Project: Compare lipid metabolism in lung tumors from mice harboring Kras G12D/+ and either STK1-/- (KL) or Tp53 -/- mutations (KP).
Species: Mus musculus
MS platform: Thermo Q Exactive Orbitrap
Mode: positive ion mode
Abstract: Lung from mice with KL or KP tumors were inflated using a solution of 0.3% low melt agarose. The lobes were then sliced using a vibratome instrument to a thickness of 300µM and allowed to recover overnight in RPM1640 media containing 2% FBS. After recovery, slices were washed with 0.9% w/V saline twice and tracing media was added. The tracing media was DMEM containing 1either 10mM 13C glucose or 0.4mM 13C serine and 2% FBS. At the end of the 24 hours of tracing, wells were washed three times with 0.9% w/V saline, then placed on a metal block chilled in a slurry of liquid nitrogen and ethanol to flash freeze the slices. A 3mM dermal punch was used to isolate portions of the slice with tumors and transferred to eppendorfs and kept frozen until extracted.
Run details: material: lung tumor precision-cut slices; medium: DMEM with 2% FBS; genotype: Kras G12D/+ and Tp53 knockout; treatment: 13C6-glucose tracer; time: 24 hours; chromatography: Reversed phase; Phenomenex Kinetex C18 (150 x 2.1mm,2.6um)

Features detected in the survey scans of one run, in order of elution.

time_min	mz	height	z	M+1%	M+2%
1.86	546.955	8.1e5	-	-	-
1.87	366.975	4.1e6	-	-	-
1.88	419.153	1.0e6	-	-	-
1.89	433.168	8.7e5	-	-	-
1.91	302.073	1.6e6	1	10	-
1.94	531.002	6.9e5	-	-	-
1.95	292.960	9.0e5	-	-	-
1.96	310.040	1.1e6	-	-	-
2.08	311.089	7.9e5	-	-	-
2.17	357.131	6.6e5	1	17	-
3.82	334.186	8.4e5	-	-	-
3.98	266.173	1.5e6	-	-	-
4.29	336.202	1.1e6	1	15	-
4.37	375.214	1.0e6	1	20	-
4.38	318.191	1.2e6	1	15	-
4.44	287.244	1.0e6	-	-	-
4.75	378.212	2.6e6	1	19	1
4.79	317.172	8.5e5	1	17	-
4.80	282.204	3.8e6	1	15	-
4.80	362.217	2.3e6	1	16	-
4.89	452.249	1.9e6	1	21	-
4.96	516.208	2.0e6	1	26	8
4.96	336.201	6.6e5	1	13	-
4.97	343.188	1.0e6	1	18	-
4.97	279.193	6.9e5	1	15	-
5.00	466.175	1.3e6	1	24	-
5.01	449.149	1.7e6	1	20	3
5.05	387.180	1.9e6	1	24	2
5.07	383.167	1.4e6	1	18	-
5.20	263.200	1.0e6	1	16	-
5.21	327.008	1.9e6	-	-	-
5.22	313.237	1.5e6	1	18	-
5.22	674.505	6.6e5	1	36	8
5.24	329.005	1.8e6	1	10	32
5.31	644.458	8.0e5	1	31	6
5.40	285.242	8.1e5	-	-	-
5.40	271.227	7.9e5	1	18	-
5.47	702.500	9.0e5	1	31	6
5.53	297.242	1.2e6	1	19	-
5.58	344.280	1.2e6	1	21	4
5.58	734.525	7.5e5	1	36	10
5.59	319.224	7.7e5	1	19	-
5.60	690.499	1.3e6	1	34	8
5.61	387.192	2.8e6	1	22	2
5.61	381.251	1.8e6	1	19	7
5.62	402.343	1.8e6	1	20	-
5.64	279.231	2.9e6	1	19	2
5.64	646.472	1.8e6	1	33	8
5.66	685.583	1.9e6	1	39	9
5.67	289.179	9.7e5	1	20	-
5.67	602.446	1.8e6	1	35	6
5.67	311.126	1.8e6	1	15	5
5.68	270.315	2.6e6	1	18	-
5.70	271.274	2.4e6	1	17	-
5.71	558.420	1.9e6	1	27	5
5.73	253.216	1.8e6	1	20	-
5.73	288.253	1.1e6	1	15	-
5.73	371.326	7.1e5	1	22	-
5.74	293.208	2.2e6	1	16	7
5.74	294.206	8.9e5	1	18	-
5.74	388.305	1.5e6	1	20	-
5.74	673.319	6.8e5	1	31	8
5.75	514.394	2.0e6	1	25	4
5.79	470.368	1.9e6	1	23	-
5.79	303.231	1.3e6	1	21	-
5.81	327.078	1.4e6	1	19	-
5.85	253.214	1.9e6	1	14	-
5.85	426.342	1.7e6	1	21	6
5.85	323.266	1.7e6	1	19	-
5.86	355.152	1.9e6	1	14	-
5.86	328.215	1.7e6	1	15	6
5.87	528.410	8.7e5	-	-	-
5.87	427.305	6.7e5	1	24	-
5.89	382.316	1.2e6	1	15	-
5.90	304.299	7.7e6	1	23	3
5.90	291.195	2.9e6	1	20	-
5.90	644.493	1.1e6	1	34	9
5.90	370.295	1.0e6	1	20	-
5.90	724.450	7.9e5	1	34	-
5.91	600.467	2.4e6	1	30	7
5.91	680.424	1.1e6	1	36	7
5.92	355.284	1.3e6	1	21	-
5.92	484.384	9.1e5	1	26	-
5.93	556.441	3.8e6	1	29	5
5.93	377.196	3.3e6	1	18	4
5.93	297.240	2.1e6	1	14	-
5.93	372.241	2.1e6	1	18	6
5.93	704.514	1.6e6	1	39	9
5.93	399.178	1.5e6	1	18	-
5.93	636.398	1.4e6	1	26	-
5.93	279.195	9.6e5	1	17	-
5.94	355.214	7.0e6	1	18	4
5.94	292.284	4.8e6	1	17	-
5.94	592.372	1.9e6	1	27	5
5.94	512.415	6.0e6	1	29	5
5.94	341.305	9.0e5	1	21	-
5.95	548.346	3.1e6	1	25	5
5.95	660.488	2.8e6	1	36	7
5.95	407.336	1.3e6	1	22	-
5.95	473.344	1.3e6	1	22	-
5.95	321.263	1.1e6	1	17	-
5.95	480.271	9.2e5	1	23	-
5.96	363.310	6.0e6	1	22	3
5.96	421.222	5.7e6	1	18	4
5.96	465.249	3.2e6	1	22	4
5.96	429.318	2.2e6	1	21	3
5.96	399.241	1.6e6	1	18	5
5.96	443.204	1.3e6	1	17	-
5.96	385.292	1.2e6	1	20	-
5.96	341.266	1.1e6	1	17	-
5.96	524.297	7.7e5	1	23	-
5.97	440.358	9.8e5	-	-	-
5.97	443.267	7.7e5	1	23	-
5.98	542.308	1.9e6	1	26	5
6.00	509.335	1.8e6	1	24	5
6.00	343.154	9.5e5	1	23	-
6.01	616.463	4.1e6	1	31	6
6.01	437.373	1.1e6	1	31	-
6.01	365.136	6.9e5	1	22	-
6.01	277.237	1.6e6	1	15	-
6.01	299.258	1.1e6	1	23	-
6.02	269.247	1.4e6	1	18	-
6.02	396.332	7.7e5	1	18	-
6.04	274.274	2.7e6	1	18	-
6.05	572.436	4.4e6	1	30	6
6.05	288.253	1.9e6	1	16	-
6.05	335.165	9.7e5	1	18	-
6.05	414.321	9.1e5	1	20	-
6.05	357.147	8.8e5	1	17	-
6.06	638.402	2.5e6	1	33	8
6.10	528.410	3.9e6	1	31	4
6.11	396.311	1.1e6	1	21	-
6.15	546.308	2.2e6	1	25	5
6.15	484.384	3.7e6	1	27	6
6.15	564.319	8.9e5	1	23	-
6.15	586.301	7.4e5	1	25	-
6.16	596.355	7.4e5	-	-	-
6.17	291.253	7.8e5	1	16	-
6.19	489.298	2.7e6	1	22	4
6.20	355.224	1.6e6	1	16	-
6.21	421.232	1.4e6	1	20	-
6.21	417.336	7.8e5	1	30	-
6.22	440.358	3.6e6	1	23	4
6.22	289.153	1.9e6	1	12	-
6.22	299.161	7.3e5	1	12	-
6.22	655.381	2.0e6	1	31	8
6.22	483.367	1.3e6	1	26	-
6.22	533.336	9.3e5	1	26	-
6.22	677.363	9.2e5	1	32	-
6.23	383.203	1.3e6	1	18	-
6.24	361.222	5.0e6	1	20	2
6.24	259.154	1.1e6	1	15	-
6.24	335.125	8.9e5	1	21	-
6.24	337.273	8.3e5	1	25	-
6.25	313.143	2.2e6	1	21	-
6.26	458.292	1.9e6	1	22	-
6.26	476.303	1.5e6	1	22	-
6.26	579.292	1.4e6	1	26	6
6.26	304.289	8.8e5	1	21	-
6.26	498.284	8.6e5	1	28	-
6.26	643.285	7.7e5	1	33	-
6.26	597.303	7.4e5	1	37	-
6.27	603.292	2.1e6	1	30	8
6.27	621.303	1.2e6	1	29	-
6.27	627.292	1.1e6	1	33	8
6.27	361.273	1.0e6	1	25	-
6.27	440.281	6.6e5	1	31	-
6.28	492.308	1.1e6	1	23	-
6.28	440.337	9.8e5	1	26	-
6.28	718.530	6.7e5	1	33	-
6.29	298.346	6.4e6	1	20	2
6.29	396.331	2.6e6	1	20	-
6.29	330.263	7.4e5	1	21	-
6.29	279.159	6.5e6	1	18	-
6.29	471.318	2.5e6	1	32	15
6.29	339.157	7.8e5	1	15	-
6.29	570.282	7.3e5	-	-	-
6.30	301.141	3.2e6	1	16	-
6.30	335.289	1.2e6	1	14	-
6.30	546.282	1.1e6	1	33	6
6.30	490.290	7.6e5	1	23	-
6.30	568.324	7.0e5	1	32	-
6.31	273.185	3.7e6	1	18	2
6.32	339.289	1.2e6	1	26	-
6.32	674.504	1.1e6	1	36	9
6.33	618.337	1.4e6	1	32	6
6.34	660.384	6.6e5	1	31	-
6.35	638.402	4.3e6	1	30	7
6.35	335.279	1.8e6	-	-	-
6.35	352.305	1.3e6	1	19	-
6.36	374.325	8.3e5	1	22	-
6.36	349.180	7.7e5	1	20	-
6.37	630.478	1.9e6	1	33	-
6.37	491.276	7.0e5	1	20	-
6.38	430.374	1.7e6	-	-	-
6.38	741.645	9.6e5	1	44	12
6.38	509.287	8.3e5	1	24	-
6.38	539.276	7.2e5	1	29	-
6.38	557.287	6.7e5	1	28	-
6.39	632.352	3.0e6	1	30	6
